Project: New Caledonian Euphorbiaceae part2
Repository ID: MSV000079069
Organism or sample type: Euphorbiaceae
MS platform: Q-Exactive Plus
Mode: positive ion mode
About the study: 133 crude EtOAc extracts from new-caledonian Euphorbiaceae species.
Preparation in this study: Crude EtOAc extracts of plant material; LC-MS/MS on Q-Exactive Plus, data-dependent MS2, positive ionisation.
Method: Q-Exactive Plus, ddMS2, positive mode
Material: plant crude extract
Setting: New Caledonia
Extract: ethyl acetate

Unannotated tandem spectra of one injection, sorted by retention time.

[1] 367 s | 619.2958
64.0727 [7%]
155.0163 [5%]
169.0320 [8%]
170.9950 [6%]
171.0111 [5%]
172.9903 [10%]
173.0264 [8%]
174.9896 [9%]
176.9853 [17%]
183.0473 [10%]
185.0108 [5%]
187.0060 [11%]
189.0055 [20%]
190.0089 [6%]
191.0009 [34%]
197.0633 [9%]
201.0215 [6%]
205.0161 [9%]
213.0223 [4%]
217.0171 [4%]
227.0375 [5%]
231.0318 [5%]
303.2159 [22%]
319.2149 [6%]
321.2274 [100%]
322.2304 [9%]
339.1658 [5%]
339.2381 [33%]

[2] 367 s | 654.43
153.0210 [10%]
167.0363 [21%]
169.0159 [10%]
170.9951 [29%]
171.0314 [17%]
174.9899 [41%]
176.9854 [9%]
181.0519 [24%]
185.0107 [27%]
189.0056 [100%]
191.0008 [22%]
193.0518 [9%]
195.0675 [25%]
197.0107 [10%]
199.0262 [18%]
201.0051 [10%]
203.0211 [22%]
209.0826 [9%]
211.0261 [18%]
215.0207 [14%]
225.0421 [16%]
229.0372 [13%]
235.0986 [10%]
239.0578 [17%]
253.0735 [15%]
335.1510 [16%]
337.1685 [31%]
338.1693 [13%]

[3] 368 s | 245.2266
55.0551 [9%]
57.0707 [22%]
67.0549 [35%]
69.0705 [25%]
71.0861 [10%]
79.0548 [18%]
81.0705 [60%]
83.0860 [8%]
91.0547 [28%]
93.0703 [39%]
95.0860 [64%]
105.0704 [44%]
107.0859 [37%]
109.1016 [39%]
119.0858 [70%]
121.1015 [55%]
123.1172 [17%]
133.1014 [93%]
135.1169 [32%]
137.1324 [12%]
147.1170 [74%]
149.1326 [34%]
161.1326 [70%]
163.1482 [33%]
175.1483 [47%]
189.1638 [27%]
203.1793 [15%]
245.2265 [100%]

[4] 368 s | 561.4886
55.0549 [26%]
57.0707 [28%]
67.0549 [62%]
69.0705 [45%]
71.0862 [20%]
81.0704 [95%]
83.0860 [40%]
85.1018 [12%]
93.0704 [23%]
95.0860 [100%]
97.1017 [33%]
105.0703 [15%]
107.0858 [22%]
109.1016 [52%]
119.0856 [18%]
121.1014 [30%]
123.1171 [23%]
131.0857 [14%]
133.1014 [18%]
135.1170 [35%]
149.0956 [8%]
149.1327 [18%]
151.1485 [12%]
159.1167 [13%]
173.1328 [15%]
177.1272 [10%]
209.1535 [10%]
307.2633 [11%]

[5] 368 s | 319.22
56.9655 [80%]
57.0706 [100%]
122.1626 [59%]
159.1924 [58%]

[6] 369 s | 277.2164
55.0549 [14%]
57.0706 [6%]
67.0549 [23%]
69.0705 [19%]
71.0863 [5%]
79.0548 [45%]
81.0704 [38%]
83.0861 [13%]
91.0547 [14%]
93.0703 [100%]
95.0859 [25%]
97.1016 [7%]
105.0702 [18%]
107.0859 [53%]
109.1014 [9%]
119.0857 [14%]
121.1014 [30%]
131.0857 [6%]
133.1012 [13%]
135.1169 [32%]
147.1169 [18%]
149.1325 [20%]
161.1323 [13%]
163.1483 [10%]
171.1169 [5%]
175.1479 [5%]
235.1690 [5%]
277.2161 [12%]

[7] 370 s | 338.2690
55.0549 [7%]
57.0706 [7%]
60.0451 [11%]
67.0549 [19%]
69.0705 [21%]
81.0704 [34%]
83.0861 [7%]
93.0703 [14%]
95.0859 [27%]
97.0652 [6%]
97.1016 [11%]
107.0858 [7%]
109.1015 [16%]
121.1014 [25%]
123.1171 [6%]
128.1435 [19%]
135.1169 [7%]
139.1118 [29%]
154.1226 [6%]
189.0060 [6%]
261.2209 [17%]
278.2477 [28%]
292.2633 [11%]
296.2582 [100%]
297.2611 [8%]
310.2740 [29%]
320.2583 [13%]
338.2687 [22%]

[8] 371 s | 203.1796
55.0548 [2%]
67.0549 [5%]
69.0706 [5%]
81.0704 [19%]
83.0861 [3%]
84.9602 [5%]
91.0547 [5%]
93.0703 [13%]
95.0859 [54%]
105.0702 [21%]
107.0858 [31%]
109.1014 [39%]
119.0857 [20%]
121.1013 [16%]
123.1167 [7%]
133.1012 [25%]
135.1167 [3%]
147.1168 [47%]
148.1202 [2%]
161.1324 [21%]
175.1478 [10%]
203.1793 [100%]

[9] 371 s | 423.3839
55.0549 [34%]
57.0707 [87%]
67.0550 [58%]
69.0706 [96%]
71.0862 [42%]
81.0705 [96%]
83.0861 [73%]
93.0704 [33%]
95.0860 [100%]
97.0654 [16%]
97.1016 [63%]
105.0704 [12%]
107.0859 [35%]
109.1016 [73%]
111.1169 [20%]
119.0858 [22%]
121.1014 [45%]
123.1168 [30%]
133.1016 [21%]
135.1169 [25%]
137.1328 [13%]
139.1120 [15%]
147.1167 [19%]
149.1324 [22%]
161.1326 [17%]
163.1479 [13%]
175.1481 [15%]
189.1633 [13%]

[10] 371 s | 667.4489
56.9654 [5%]
189.0056 [6%]
199.0640 [9%]
211.0639 [20%]
213.0795 [4%]
217.0748 [8%]
229.0748 [100%]
243.0902 [9%]
247.0853 [27%]
335.1892 [46%]
353.2003 [46%]
371.2119 [5%]

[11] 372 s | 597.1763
135.0441 [8%]
167.0340 [55%]
185.0445 [13%]
193.0495 [4%]
325.0699 [4%]
405.1339 [11%]
431.1491 [100%]
432.1526 [13%]
457.1292 [8%]
597.1764 [9%]

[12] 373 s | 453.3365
63.9689 [62%]
69.0704 [29%]
81.0704 [54%]
93.0703 [32%]
95.0860 [100%]
105.0702 [31%]
107.0860 [69%]
109.1015 [91%]
119.0858 [74%]
121.1014 [66%]
123.1174 [33%]
131.0855 [23%]
133.1013 [70%]
135.1170 [36%]
145.1014 [40%]
147.1170 [51%]
159.1169 [54%]
161.1325 [50%]
163.1487 [27%]
171.1171 [22%]
173.1324 [49%]
175.1482 [35%]
187.1483 [62%]
189.1637 [58%]
201.1637 [68%]
203.1791 [46%]
205.1586 [29%]
215.1795 [32%]

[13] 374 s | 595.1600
64.0441 [3%]
135.0441 [14%]
167.0333 [2%]
297.0760 [1%]
429.1335 [5%]
445.0914 [2%]
463.1017 [2%]
549.1176 [20%]
550.1203 [4%]
551.1307 [1%]
563.1331 [2%]
579.1263 [2%]
580.1370 [3%]
595.1597 [100%]

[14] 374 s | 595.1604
121.0287 [1%]
132.0574 [2%]
135.0442 [23%]
136.0477 [2%]
144.0577 [4%]
167.0339 [8%]
185.0442 [2%]
297.0765 [1%]
405.1345 [1%]
429.1335 [6%]
430.1373 [2%]
431.1490 [12%]
445.0912 [2%]
457.1268 [1%]
463.1015 [3%]
464.1072 [1%]
549.1183 [25%]
550.1219 [13%]
551.1282 [3%]
563.1332 [3%]
564.1351 [2%]
579.1288 [3%]
580.1364 [4%]
581.1404 [2%]
595.1600 [100%]

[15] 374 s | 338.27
57.0706 [7%]
60.0451 [10%]
67.0548 [13%]
69.0705 [9%]
71.0861 [7%]
81.0704 [18%]
83.0860 [5%]
93.0703 [6%]
95.0860 [21%]
97.1017 [6%]
107.0859 [6%]
109.1015 [8%]
116.9720 [9%]
121.1012 [10%]
135.1170 [7%]
140.1070 [13%]
142.1591 [9%]
173.0107 [7%]
174.9902 [10%]
189.0056 [7%]
207.0989 [7%]
261.2212 [15%]
278.2477 [28%]
296.2582 [100%]
297.2614 [9%]
310.2741 [8%]
320.2584 [6%]
338.2687 [10%]

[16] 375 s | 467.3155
64.0036 [8%]
81.0704 [8%]
95.0858 [7%]
99.0808 [6%]
107.0857 [9%]
109.1016 [8%]
119.0858 [9%]
121.1014 [10%]
133.1012 [9%]
145.1008 [7%]
147.1169 [9%]
159.1168 [7%]
166.0975 [6%]
175.1118 [9%]
187.1484 [12%]
189.1637 [6%]
203.1432 [8%]
205.1588 [8%]
215.1431 [12%]
217.1588 [8%]
231.1378 [9%]
233.1538 [10%]
299.2003 [12%]
394.2860 [7%]
431.2958 [7%]
449.3050 [37%]
450.3078 [8%]
467.3155 [100%]

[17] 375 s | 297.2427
55.0550 [15%]
57.0342 [18%]
57.0706 [41%]
67.0549 [51%]
69.0705 [31%]
71.0862 [48%]
79.0549 [12%]
81.0704 [69%]
83.0861 [34%]
91.0547 [6%]
93.0703 [24%]
95.0860 [80%]
97.1017 [19%]
107.0859 [20%]
109.1016 [31%]
111.0808 [11%]
119.0860 [6%]
121.1015 [36%]
123.0810 [5%]
123.1169 [12%]
125.0959 [9%]
135.1168 [18%]
139.1116 [6%]
141.1272 [14%]
149.1323 [8%]
169.1588 [24%]
183.1380 [100%]
251.2373 [8%]

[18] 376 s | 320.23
69.9173 [11%]
73.9937 [11%]
81.0706 [22%]
129.0592 [14%]
150.0402 [13%]
166.8430 [12%]
176.1628 [13%]
205.8070 [12%]
233.7782 [12%]
244.1299 [12%]
278.2467 [16%]
306.0263 [28%]
320.2256 [100%]

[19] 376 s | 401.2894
55.0549 [8%]
57.0706 [100%]
67.0549 [24%]
69.0340 [7%]
69.0705 [20%]
71.0862 [85%]
81.0341 [9%]
81.0704 [46%]
83.0861 [34%]
85.1017 [60%]
95.0860 [73%]
97.0289 [79%]
97.1016 [20%]
99.0445 [19%]
107.0857 [8%]
109.0288 [7%]
109.1016 [44%]
121.1015 [8%]
123.1171 [16%]
127.0393 [18%]
135.1169 [10%]
137.1326 [7%]
158.9949 [7%]
239.2375 [7%]
247.0472 [29%]
265.0581 [4%]
283.2631 [67%]
379.1628 [8%]

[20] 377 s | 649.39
63.8829 [7%]
131.0004 [4%]
145.0158 [5%]
167.0368 [8%]
169.0523 [7%]
170.9950 [22%]
173.0109 [8%]
174.9900 [38%]
185.0111 [9%]
187.0267 [6%]
189.0057 [100%]
197.0468 [6%]
201.0418 [8%]
203.0207 [6%]
209.0466 [5%]
211.0631 [5%]
213.0420 [25%]
215.0581 [11%]
227.0573 [5%]
229.0735 [9%]
335.1892 [23%]
353.1615 [13%]
353.2001 [23%]
371.1726 [27%]

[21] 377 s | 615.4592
319.2245 [51%]
331.1876 [7%]
337.2224 [100%]
338.2252 [13%]
355.2328 [46%]
356.2347 [6%]

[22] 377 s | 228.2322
55.0549 [1%]
57.0706 [9%]
64.0407 [1%]
69.0705 [2%]
71.0861 [4%]
74.0606 [5%]
81.0704 [1%]
83.0861 [2%]
85.1017 [2%]
88.0762 [20%]
95.0860 [1%]
97.1016 [1%]
100.0759 [1%]
102.0917 [12%]
109.1016 [1%]
116.1073 [4%]
130.1227 [2%]
144.1388 [1%]
228.2321 [100%]

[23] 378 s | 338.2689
55.0550 [6%]
57.0706 [8%]
60.0451 [11%]
63.9637 [20%]
63.9675 [8%]
67.0548 [16%]
69.0705 [10%]
71.0861 [9%]
81.0705 [26%]
83.0861 [8%]
93.0703 [9%]
95.0861 [26%]
97.1016 [9%]
107.0859 [10%]
109.1015 [11%]
121.1016 [11%]
123.1170 [4%]
135.1170 [8%]
140.1071 [15%]
142.1593 [10%]
261.2203 [12%]
278.2481 [32%]
296.2584 [100%]
297.2606 [9%]
310.2734 [8%]
320.2589 [4%]
338.2697 [11%]

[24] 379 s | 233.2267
55.0550 [7%]
57.0707 [5%]
67.0550 [59%]
69.0706 [13%]
79.0549 [27%]
81.0705 [69%]
83.0862 [14%]
93.0704 [42%]
95.0861 [58%]
97.1017 [5%]
107.0860 [33%]
109.1017 [23%]
121.1016 [100%]
122.1048 [5%]
123.1171 [7%]
135.1171 [78%]
136.1204 [4%]
137.1329 [9%]
149.1327 [27%]
151.1483 [10%]
163.1484 [8%]
177.1640 [4%]
233.2265 [29%]

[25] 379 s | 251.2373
55.0187 [52%]
55.0550 [35%]
57.0343 [19%]
57.0708 [26%]
67.0550 [30%]
69.0706 [100%]
71.0501 [8%]
71.0863 [16%]
73.0474 [7%]
79.0548 [16%]
81.0706 [48%]
83.0498 [22%]
83.0862 [71%]
85.0656 [5%]
93.0705 [28%]
95.0861 [60%]
97.0653 [20%]
97.1018 [29%]
107.0860 [26%]
109.1018 [30%]
111.0809 [7%]
121.1016 [19%]
123.1172 [7%]
135.1171 [31%]
149.1326 [7%]
153.1277 [67%]
169.1591 [11%]
251.2377 [22%]

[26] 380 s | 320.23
63.8968 [100%]
63.9005 [27%]
144.0435 [6%]
287.2503 [6%]
297.1158 [7%]
320.2274 [53%]

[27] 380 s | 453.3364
69.0705 [29%]
81.0704 [48%]
93.0704 [30%]
95.0860 [100%]
107.0859 [71%]
109.1016 [74%]
119.0858 [53%]
121.1014 [76%]
123.1170 [41%]
133.1014 [51%]
135.1169 [56%]
147.1169 [36%]
149.1326 [39%]
159.1168 [43%]
161.1325 [37%]
163.1482 [43%]
173.1325 [32%]
175.1482 [57%]
177.1634 [30%]
187.1482 [58%]
189.1637 [69%]
201.1637 [96%]
203.1793 [57%]
215.1790 [28%]
243.2106 [35%]
389.3204 [44%]
435.3268 [50%]
453.3432 [34%]

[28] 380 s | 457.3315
69.0705 [32%]
81.0704 [43%]
83.0859 [20%]
93.0703 [28%]
95.0859 [86%]
105.0702 [16%]
107.0858 [69%]
109.1014 [100%]
119.0856 [45%]
121.1013 [76%]
123.1171 [39%]
125.0960 [16%]
133.1011 [52%]
135.1170 [35%]
145.1012 [19%]
147.1169 [30%]
149.1326 [39%]
153.0905 [26%]
159.1172 [24%]
161.1323 [35%]
163.1480 [19%]
173.1325 [18%]
175.1482 [46%]
177.1636 [38%]
187.1474 [24%]
189.1640 [24%]
201.1644 [22%]
203.1425 [16%]

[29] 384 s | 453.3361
63.9405 [50%]
69.0704 [35%]
81.0703 [52%]
93.0703 [28%]
95.0858 [93%]
107.0858 [66%]
109.1014 [68%]
119.0855 [54%]
121.1012 [56%]
123.1169 [45%]
133.1010 [47%]
135.1169 [49%]
137.1326 [35%]
145.1006 [26%]
147.1166 [39%]
149.1328 [25%]
159.1169 [36%]
161.1324 [38%]
173.1322 [32%]
175.1482 [57%]
187.1481 [60%]
189.1637 [48%]
201.1633 [53%]
203.1792 [40%]
213.1638 [32%]
217.1587 [23%]
435.3275 [35%]
453.3372 [100%]

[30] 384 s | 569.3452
292.1279 [6%]
319.1509 [5%]
491.3131 [24%]
492.3167 [4%]
509.3235 [100%]
510.3268 [17%]
551.3329 [13%]
569.3441 [73%]

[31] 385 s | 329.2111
171.0800 [6%]
187.1116 [100%]
188.1146 [5%]
199.1118 [8%]
213.1273 [13%]
227.1428 [12%]
269.1897 [7%]

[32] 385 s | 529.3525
63.9724 [71%]
81.0705 [24%]
95.0859 [88%]
105.0701 [19%]
107.0859 [47%]
109.1016 [49%]
119.0858 [27%]
121.1013 [67%]
123.1170 [21%]
133.1013 [41%]
135.1169 [75%]
147.1167 [44%]
149.1326 [27%]
161.1324 [41%]
163.1481 [25%]
169.0856 [23%]
175.1479 [26%]
187.1483 [26%]
189.1640 [24%]
191.1434 [31%]
191.1792 [100%]
201.1635 [20%]
203.1797 [30%]
219.1384 [26%]
221.1530 [39%]
265.1434 [86%]
265.1793 [18%]
279.1588 [23%]

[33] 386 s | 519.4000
123.0792 [6%]
166.0973 [100%]
167.1012 [12%]
192.1129 [33%]
193.1164 [5%]
206.1286 [19%]
207.1353 [9%]
208.1441 [29%]
209.1476 [5%]
224.1391 [12%]
280.1651 [15%]
281.1679 [4%]
430.3057 [9%]
431.3083 [5%]
446.3377 [11%]
447.3402 [5%]
472.3528 [5%]
519.3979 [8%]

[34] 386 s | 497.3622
81.0703 [38%]
93.0702 [26%]
95.0858 [55%]
107.0857 [53%]
109.1013 [47%]
119.0856 [40%]
121.1012 [59%]
123.1168 [30%]
133.1012 [30%]
135.1168 [63%]
145.1011 [20%]
147.1167 [31%]
149.1322 [25%]
159.1168 [26%]
161.1323 [34%]
163.1479 [100%]
173.1322 [26%]
175.1480 [29%]
187.1479 [25%]
189.1635 [24%]
201.1634 [26%]
203.1790 [25%]
215.1791 [42%]
229.1949 [36%]
241.1939 [19%]
255.2107 [24%]
269.2259 [20%]
497.3638 [27%]

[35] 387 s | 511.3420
63.9551 [13%]
95.0860 [20%]
107.0858 [18%]
109.1014 [13%]
119.0857 [35%]
121.1013 [18%]
123.1169 [12%]
133.1013 [23%]
135.1170 [37%]
145.1013 [12%]
147.1173 [15%]
161.1327 [18%]
173.1326 [45%]
175.1481 [17%]
177.1639 [19%]
187.1481 [100%]
189.1638 [45%]
201.1637 [41%]
213.1633 [19%]
215.1429 [16%]
227.1795 [40%]
229.1585 [32%]
239.1790 [12%]
251.1786 [13%]
265.1953 [21%]
387.3047 [40%]
465.3364 [26%]
511.3403 [26%]

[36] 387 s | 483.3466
69.0705 [12%]
81.0704 [14%]
93.0703 [10%]
95.0859 [29%]
107.0858 [20%]
109.1015 [22%]
119.0857 [27%]
121.1014 [17%]
123.1169 [18%]
126.1027 [8%]
133.1012 [19%]
135.1169 [23%]
145.1010 [10%]
147.1168 [17%]
149.1325 [20%]
159.1169 [9%]
161.1324 [17%]
163.1481 [31%]
173.1323 [12%]
175.1482 [23%]
187.1481 [100%]
188.1517 [8%]
189.1637 [57%]
201.1638 [22%]
203.1794 [11%]
215.1792 [17%]
227.1793 [13%]
241.1949 [14%]

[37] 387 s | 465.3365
93.0703 [6%]
95.0859 [12%]
107.0859 [12%]
119.0858 [7%]
121.1013 [10%]
123.1170 [6%]
133.1012 [7%]
135.1169 [24%]
147.1169 [6%]
149.1326 [9%]
161.1325 [10%]
173.1326 [18%]
175.1481 [10%]
185.1325 [10%]
187.1481 [24%]
189.1638 [7%]
201.1638 [11%]
213.1636 [10%]
227.1793 [16%]
229.1587 [100%]
230.1621 [10%]
239.1794 [16%]
251.1793 [45%]
252.1829 [7%]
265.1950 [18%]
291.2102 [7%]
387.3046 [12%]
465.3377 [9%]

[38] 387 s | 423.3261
81.0704 [37%]
93.0704 [20%]
95.0859 [73%]
105.0702 [36%]
107.0859 [54%]
109.1015 [51%]
119.0857 [64%]
121.1014 [52%]
123.1170 [33%]
133.1013 [47%]
135.1169 [49%]
145.1013 [29%]
147.1168 [49%]
149.1326 [36%]
159.1169 [42%]
161.1325 [54%]
163.1481 [33%]
173.1325 [37%]
175.1482 [54%]
187.1482 [100%]
189.1638 [95%]
190.1711 [26%]
201.1638 [36%]
203.1794 [40%]
215.1795 [25%]
241.1949 [23%]
377.3204 [52%]
423.3247 [37%]

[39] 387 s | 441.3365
69.0706 [13%]
81.0704 [38%]
93.0703 [17%]
95.0860 [50%]
105.0702 [21%]
107.0858 [37%]
109.1014 [53%]
119.0858 [46%]
121.1015 [43%]
123.1170 [19%]
133.1013 [32%]
135.1169 [36%]
145.1012 [19%]
147.1168 [42%]
149.1325 [22%]
159.1169 [22%]
161.1325 [36%]
163.1481 [18%]
173.1330 [14%]
175.1482 [24%]
187.1481 [100%]
189.1637 [84%]
191.1795 [39%]
201.1638 [26%]
203.1794 [32%]
205.1589 [17%]
215.1792 [14%]
377.3210 [13%]

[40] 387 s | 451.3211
81.0704 [27%]
93.0705 [23%]
95.0860 [53%]
105.0702 [25%]
107.0858 [46%]
109.1016 [30%]
119.0859 [46%]
121.1015 [92%]
123.1172 [32%]
133.1013 [48%]
135.1170 [100%]
145.1013 [16%]
147.1170 [33%]
149.1327 [25%]
159.1171 [26%]
161.1325 [38%]
171.1171 [16%]
173.1326 [32%]
175.1483 [90%]
185.1329 [16%]
187.1484 [73%]
189.1641 [42%]
201.1640 [28%]
203.1793 [44%]
213.1641 [16%]
267.2109 [18%]
387.3038 [28%]
405.3164 [32%]

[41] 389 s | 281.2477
55.0549 [44%]
57.0706 [40%]
63.9770 [53%]
67.0548 [50%]
69.0705 [100%]
71.0860 [29%]
81.0704 [94%]
82.0738 [15%]
83.0860 [74%]
85.1018 [23%]
91.0547 [12%]
93.0704 [26%]
95.0859 [98%]
96.0893 [16%]
97.0651 [16%]
97.1015 [61%]
105.0701 [16%]
107.0857 [28%]
109.1014 [46%]
111.1169 [21%]
119.0858 [23%]
121.1010 [21%]
123.1171 [25%]
133.1012 [29%]
135.1166 [19%]
137.1323 [13%]
147.1170 [18%]
245.2257 [14%]

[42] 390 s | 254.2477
55.0549 [29%]
57.0706 [54%]
67.0548 [16%]
69.0705 [92%]
71.0861 [34%]
81.0703 [39%]
83.0860 [100%]
85.1016 [15%]
86.0604 [17%]
93.0702 [18%]
95.0859 [38%]
97.0652 [26%]
97.1015 [79%]
100.0760 [33%]
107.0858 [20%]
109.1015 [24%]
111.0807 [23%]
111.1170 [26%]
114.0915 [29%]
121.1013 [27%]
123.1169 [13%]
128.1072 [14%]
135.1169 [34%]
149.1324 [25%]
163.1480 [17%]
219.2105 [22%]
237.2208 [14%]
254.2479 [16%]

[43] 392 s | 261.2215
55.0549 [15%]
67.0549 [47%]
69.0705 [19%]
79.0548 [51%]
81.0704 [75%]
91.0547 [21%]
93.0703 [100%]
95.0860 [67%]
105.0701 [23%]
107.0859 [79%]
109.1015 [31%]
119.0857 [25%]
121.1014 [89%]
131.0857 [23%]
133.1013 [27%]
135.1170 [73%]
145.1012 [26%]
147.1169 [26%]
149.1326 [64%]
159.1169 [23%]
161.1324 [24%]
163.1480 [50%]
173.1327 [23%]
177.1644 [14%]
187.1482 [15%]
215.1795 [18%]
243.2108 [62%]
261.2211 [67%]

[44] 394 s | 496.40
84.0583 [7%]
110.0740 [6%]
124.0898 [10%]
125.0968 [5%]
164.1213 [7%]
166.1005 [7%]
166.1368 [10%]
167.1403 [5%]
184.1112 [6%]
192.1133 [19%]
193.1167 [11%]
224.1397 [8%]
225.1428 [6%]
280.1658 [11%]
281.1688 [14%]
393.2941 [4%]
407.3112 [4%]
421.3254 [4%]
422.3374 [17%]
423.3412 [100%]
424.3441 [30%]
448.3534 [4%]
449.3568 [52%]
450.3601 [17%]
463.3722 [20%]
464.3770 [11%]
496.4036 [8%]

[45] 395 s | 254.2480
55.0549 [39%]
57.0706 [73%]
67.0549 [20%]
69.0705 [94%]
71.0862 [49%]
81.0704 [52%]
83.0861 [100%]
85.1017 [17%]
86.0605 [16%]
93.0704 [20%]
95.0860 [40%]
97.0653 [19%]
97.1016 [75%]
100.0761 [32%]
107.0858 [23%]
109.1014 [33%]
111.0807 [20%]
111.1171 [22%]
114.0917 [25%]
121.1014 [33%]
123.1169 [20%]
125.0962 [18%]
135.1170 [31%]
149.1326 [23%]
163.1479 [13%]
219.2108 [26%]
237.2211 [14%]
254.2473 [21%]

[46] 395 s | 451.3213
81.0704 [8%]
89.0602 [6%]
93.0703 [8%]
95.0860 [11%]
105.0702 [5%]
107.0859 [11%]
109.1017 [9%]
119.0857 [10%]
121.1015 [13%]
123.1167 [6%]
133.1014 [10%]
135.1171 [13%]
145.1013 [7%]
147.1169 [8%]
159.1168 [10%]
161.1328 [11%]
173.1321 [7%]
175.1482 [8%]
187.1483 [15%]
189.1637 [7%]
201.1634 [9%]
205.1586 [10%]
215.1434 [5%]
299.2011 [7%]
405.3148 [5%]
433.3105 [35%]
434.3130 [9%]
451.3209 [100%]

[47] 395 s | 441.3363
81.0704 [40%]
95.0859 [38%]
105.0702 [20%]
107.0859 [29%]
109.1015 [26%]
119.0858 [39%]
121.1014 [30%]
123.1170 [16%]
133.1012 [26%]
135.1169 [30%]
137.1323 [10%]
145.1013 [18%]
147.1169 [36%]
149.1325 [14%]
159.1168 [23%]
161.1324 [27%]
163.1480 [16%]
173.1327 [11%]
175.1481 [20%]
177.1638 [11%]
187.1481 [88%]
189.1638 [100%]
191.1794 [22%]
201.1638 [27%]
203.1794 [33%]
205.1588 [15%]
377.3203 [17%]
423.3254 [10%]

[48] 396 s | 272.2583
55.0550 [44%]
57.0707 [63%]
67.0549 [12%]
69.0706 [100%]
71.0862 [32%]
72.0450 [7%]
72.0813 [7%]
81.0705 [20%]
83.0861 [96%]
85.1017 [13%]
86.0604 [10%]
93.0704 [12%]
95.0860 [22%]
97.0654 [14%]
97.1016 [72%]
100.0760 [20%]
107.0860 [18%]
109.1017 [15%]
111.0805 [13%]
111.1171 [19%]
114.0917 [11%]
121.1013 [15%]
123.1169 [7%]
125.0962 [6%]
128.1069 [6%]
129.0183 [11%]
135.1171 [14%]
149.1324 [12%]

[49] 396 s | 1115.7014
465.3348 [6%]
509.3240 [8%]
525.3555 [24%]
569.3452 [100%]
570.3484 [14%]

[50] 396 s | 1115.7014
465.3343 [7%]
509.3241 [8%]
525.3554 [24%]
526.3590 [11%]
569.3452 [100%]
570.3484 [46%]
571.3516 [4%]

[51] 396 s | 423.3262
69.0705 [12%]
81.0705 [19%]
95.0860 [37%]
105.0703 [17%]
107.0860 [20%]
109.1015 [29%]
119.0858 [34%]
121.1014 [23%]
123.1170 [16%]
133.1013 [21%]
135.1170 [22%]
145.1013 [47%]
147.1168 [21%]
149.1325 [19%]
159.1169 [100%]
161.1325 [25%]
163.1482 [17%]
173.1327 [21%]
175.1481 [25%]
187.1482 [74%]
189.1638 [45%]
201.1638 [23%]
203.1796 [19%]
213.1643 [12%]
215.1793 [17%]
241.1951 [15%]
377.3203 [45%]
423.3262 [36%]
